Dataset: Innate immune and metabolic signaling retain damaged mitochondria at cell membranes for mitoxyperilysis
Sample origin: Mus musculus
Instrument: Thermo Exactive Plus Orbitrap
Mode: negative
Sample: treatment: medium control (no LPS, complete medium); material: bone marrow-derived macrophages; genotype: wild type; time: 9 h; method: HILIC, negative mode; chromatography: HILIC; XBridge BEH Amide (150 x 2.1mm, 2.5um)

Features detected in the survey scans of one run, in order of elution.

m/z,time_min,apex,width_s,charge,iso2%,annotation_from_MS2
216.135,20.84,2.3e6,17,1,-,
487.665,20.88,1.3e6,10,2,-,
452.189,21.00,1.5e6,12,1,-,C17H30N3O11-
614.243,21.42,1.7e6,10,1,-,
767.250,21.46,1.6e6,12,1,8,
202.120,21.63,1.6e6,17,1,-,
503.180,21.83,7.1e6,7,2,-,
533.191,21.83,1.3e6,7,2,-,
494.156,21.87,1.9e6,10,2,-,
75.008,21.96,2.2e6,20,-,-,
545.172,22.04,1.3e6,10,2,-,
141.017,22.29,3.7e6,18,1,-,
96.970,22.29,3.1e6,15,-,-,
133.014,22.33,2.6e6,13,1,1,
75.008,22.42,1.9e6,12,-,-,
98.025,22.42,1.3e6,12,1,-,
145.098,22.50,2.8e7,17,1,-,
173.104,22.50,1.7e7,25,1,-,C6H14N4O2 [M-H]-
131.083,22.50,6.2e6,15,1,-,
75.008,22.58,2.8e6,10,1,-,
60.017,22.67,1.6e6,65,-,-,
323.146,22.79,5.7e6,12,1,1,
234.976,22.79,2.1e6,186,-,-,
485.199,22.83,1.4e6,13,1,3,
232.975,23.21,4.2e6,176,1,-,
83.025,23.33,2.0e6,70,1,-,
68.014,23.33,1.6e6,80,1,-,
201.026,27.82,1.1e7,117,1,14,
202.027,27.94,1.2e6,130,-,-,
217.003,30.53,5.1e6,331,-,-,
75.008,36.81,9.0e6,1083,-,-,
72.993,36.81,1.8e6,1083,-,-,
117.019,36.81,1.4e6,1070,-,-,
293.176,41.84,8.7e6,10,1,-,
98.025,41.88,2.7e6,33,1,-,
68.014,41.92,1.9e6,15,1,-,
83.025,41.96,3.6e6,12,1,6,
199.170,41.96,1.3e6,10,1,-,
227.202,42.00,1.9e6,10,1,-,
255.233,42.05,1.1e7,15,1,1,
283.264,42.13,1.7e6,15,1,2,
134.865,42.17,5.2e6,64,-,-,
132.868,42.17,4.8e6,64,-,-,
125.900,42.17,2.1e6,20,-,-,
136.863,42.17,1.7e6,62,-,-,
75.008,42.25,1.9e6,10,-,-,
83.025,42.25,1.9e6,10,-,-,
98.025,42.25,1.2e6,10,-,-,
223.798,42.33,2.7e6,50,-,-,
221.801,42.33,1.7e6,50,-,-,
225.796,42.33,1.3e6,42,-,-,
160.842,42.46,8.2e6,55,-,-,
162.839,42.46,7.7e6,55,-,-,
164.836,42.46,2.4e6,55,-,-,
187.861,43.54,2.5e6,65,-,-,
189.858,43.54,1.6e6,65,-,-,
